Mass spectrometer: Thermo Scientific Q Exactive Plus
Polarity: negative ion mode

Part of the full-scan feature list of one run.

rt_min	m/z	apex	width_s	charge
5.34	291.0626	1.0e5	3	1
5.34	160.0406	9.2e4	4	-
5.34	267.0990	8.0e4	3	-
5.34	305.9710	7.3e4	4	1
5.35	543.2426	1.3e5	4	1
5.36	255.1719	1.1e5	3	1
5.36	260.1043	9.8e4	3	-
5.37	165.0194	4.3e5	8	-
5.38	151.0402	6.5e5	7	-
5.39	188.0932	1.3e5	3	1
5.42	146.9661	4.5e5	12	-
5.42	293.1512	3.7e5	3	1
5.42	190.0513	3.0e5	4	1
5.43	327.1202	7.3e5	3	1
5.43	165.0195	6.2e5	3	-
5.43	215.0830	1.1e5	3	1
5.43	171.0124	7.3e4	3	-
5.45	220.0618	1.7e5	4	1
5.45	214.0336	9.6e4	16	-
5.45	201.0772	7.8e4	4	-
5.46	933.9775	1.3e5	3	2
5.46	472.2417	1.1e5	3	1
5.46	234.0809	1.1e5	3	1
5.48	261.0885	1.7e5	3	-
5.49	241.1197	4.7e5	3	1
5.49	116.9286	3.5e5	48	-
5.49	131.0714	2.8e5	7	-
5.49	197.0433	2.3e5	7	1
5.49	245.0127	1.8e5	3	1
5.49	274.9863	1.0e5	6	-
5.49	236.0568	7.7e4	3	-
5.49	107.0503	4.0e5	4	1
5.49	219.0277	2.9e5	5	1
5.49	304.9785	1.6e5	5	1
5.49	448.0102	1.4e5	4	1
5.49	341.9683	1.3e5	13	-
5.49	101.0608	1.1e5	5	-
5.49	296.9706	1.1e5	5	1
5.49	325.0697	9.3e4	4	1
5.49	313.9734	7.2e4	11	1
5.50	261.1247	8.0e5	28	1
5.50	96.9696	1.4e5	234	-
5.50	431.2137	9.0e4	8	-
5.50	301.0720	9.0e4	4	1
5.51	112.9857	7.6e5	67	-
5.51	405.2245	8.0e5	10	1
5.52	131.0714	5.0e5	3	1
5.52	468.2206	9.0e4	8	1
5.53	146.9661	4.9e5	14	-
5.53	159.0664	1.5e5	11	-
5.53	318.1099	1.4e5	3	1
5.54	344.1830	3.9e5	3	1
5.54	537.2673	7.2e4	6	1
5.55	224.0567	1.6e5	5	1
5.56	263.1404	1.0e5	3	1
5.56	259.0727	7.3e4	4	1
5.59	243.1717	4.4e5	3	1
5.60	331.1312	4.4e5	4	1
5.60	429.2498	1.4e5	3	1
5.61	267.1293	2.3e5	3	-
5.61	316.1880	1.3e5	4	1
5.62	275.1041	1.0e5	4	1
5.63	150.0562	2.4e5	5	1
5.63	108.0456	1.1e5	5	-
5.64	143.0715	1.7e5	4	1
5.64	236.0933	8.8e4	4	-
5.64	203.0928	8.4e4	4	1
5.65	391.2089	2.4e5	3	1
5.65	263.1040	1.8e5	4	1
5.65	330.2038	7.3e4	5	1
5.66	261.0884	2.0e5	5	1
5.67	305.0703	3.5e5	3	1
5.67	233.0070	2.2e5	4	1
5.67	249.9972	1.5e5	4	-
5.67	310.9499	7.6e4	4	1
5.69	391.1375	8.8e4	3	1
5.70	229.0985	4.3e5	4	1
5.70	730.8435	8.1e4	3	2
5.71	353.1456	2.2e5	2	1
5.71	178.0512	7.4e4	3	-
5.71	300.1932	1.1e5	4	1
5.72	130.0874	4.0e5	8	1
5.72	173.0933	1.3e5	3	1
5.73	440.1830	1.4e5	3	1
5.73	255.1718	8.0e4	4	1
5.73	179.0352	7.9e4	5	-
5.74	375.2139	1.1e5	9	1
5.75	250.1088	1.1e5	4	1
5.77	220.0618	2.6e5	4	1
5.78	340.0547	9.2e4	3	1
5.81	344.1829	2.6e5	4	1
5.82	112.9857	6.8e5	7	-
5.82	264.0914	1.1e5	3	1
5.84	279.1087	3.0e5	4	1
5.84	363.1202	2.5e5	3	1
5.84	309.1558	7.2e4	4	-
5.84	214.8802	1.3e5	37	-
5.84	475.2399	1.1e5	9	1
5.84	241.8992	9.0e4	36	-
5.85	227.1291	9.5e4	4	1
5.85	271.0476	7.8e4	3	-
5.87	216.0304	1.6e5	11	1
5.87	631.8054	1.3e5	3	2
5.88	146.9660	3.6e5	3	-
5.88	210.0596	7.7e4	3	-
5.89	137.0245	5.5e5	4	1
5.89	237.1247	3.1e5	4	1
5.89	254.0495	1.4e5	3	1
5.89	172.0981	9.1e4	5	-
5.89	326.2088	9.0e4	4	1
5.89	153.0194	7.7e4	7	-
5.90	209.0458	3.1e5	4	1
5.91	504.1781	2.1e5	3	1
5.92	421.1368	8.5e5	3	1
5.92	112.9856	7.3e5	15	-
5.92	438.1269	3.2e5	3	1
5.92	341.0676	2.9e5	3	1
5.92	375.1313	1.9e5	3	1
5.92	255.0888	1.2e5	3	1
5.92	205.1083	8.0e4	4	-
5.92	198.0774	1.4e5	7	1
5.92	157.0507	8.9e4	4	-
5.94	425.1060	8.7e4	2	1
5.96	132.0749	6.3e5	2	-
5.96	146.9660	4.0e5	11	-
5.96	391.2088	3.2e5	3	1
5.96	187.8612	7.8e4	37	-
5.98	333.1346	1.4e5	3	1
5.99	220.0617	3.5e5	4	1
5.99	85.0659	2.2e5	4	-
6.00	348.1667	1.4e5	3	1
6.00	229.0984	1.3e5	4	1
6.00	417.2496	7.2e4	3	1
6.02	243.1715	6.0e5	3	1
6.02	243.0809	3.4e5	3	1
6.02	361.1982	1.1e5	4	1
6.02	254.1036	3.4e5	3	1
6.02	315.1927	1.3e5	3	1
6.04	222.0772	7.9e4	5	-
6.05	131.0653	2.4e5	9	1
6.05	131.0635	1.0e5	9	-
6.05	507.2345	8.9e4	2	1
6.05	349.1406	8.1e4	4	1
6.09	371.2297	1.5e5	3	-
6.09	397.1714	2.2e5	3	1
6.09	131.0228	1.1e5	3	-
6.11	112.9855	7.4e5	3	-
6.11	486.2566	1.4e5	3	1
6.13	285.1319	6.8e5	4	1
6.13	263.1500	4.5e5	3	1
6.13	316.0613	2.5e5	7	-
6.13	230.9961	2.1e5	18	-
6.13	275.9937	2.0e5	10	-
6.13	239.0042	1.4e5	17	1
6.13	461.1849	1.2e5	2	1
6.13	363.0748	9.4e4	4	1
6.13	91.0552	9.0e4	7	-
6.13	271.9994	8.3e4	8	-
6.14	301.1768	1.2e5	3	1
6.14	449.1476	8.3e4	3	1
6.14	112.9855	6.5e5	1	-
6.14	269.1031	1.9e5	3	1
6.14	217.1081	1.8e5	3	-
6.16	160.0404	8.4e5	4	1
6.16	112.9855	6.9e5	2	-
6.16	203.0925	7.6e4	3	-
6.17	596.3048	1.1e5	3	1
6.18	473.2240	2.2e5	3	1
6.18	519.2658	1.3e5	9	-
6.18	158.0822	9.7e4	11	-
6.19	555.3145	7.8e4	2	-
6.20	91.0037	1.9e5	515	-
6.20	512.9937	1.0e5	4	1
6.20	559.0543	9.4e4	4	1
6.20	91.0553	8.8e4	9	-
6.20	395.0070	8.4e5	3	1
6.20	430.9839	7.4e5	4	1
6.20	163.0401	6.0e5	18	1
6.20	480.0235	5.9e5	4	1
6.20	509.0001	3.5e5	3	1
6.20	399.0009	2.5e5	3	1
6.20	277.1557	1.9e5	4	1
6.20	484.0173	1.8e5	4	1
6.20	453.9904	1.4e5	5	1
6.20	829.0198	1.2e5	3	1
6.20	346.1409	8.6e4	9	1
6.20	856.0647	8.0e4	3	1
6.20	595.0736	8.0e4	4	-
6.20	793.0422	7.5e4	3	1
6.21	531.0796	8.7e5	4	1
6.21	300.1353	8.6e5	10	-
6.21	436.9744	8.4e4	4	1
6.21	597.0705	8.4e4	4	-
6.21	270.0675	7.4e4	4	2
6.21	585.0184	7.3e4	4	-
6.22	227.1290	5.2e5	4	1
6.22	301.1395	3.2e5	6	1
6.22	131.0230	1.3e5	3	-
6.22	131.1212	9.3e4	3	-
6.23	131.0659	6.1e5	3	-
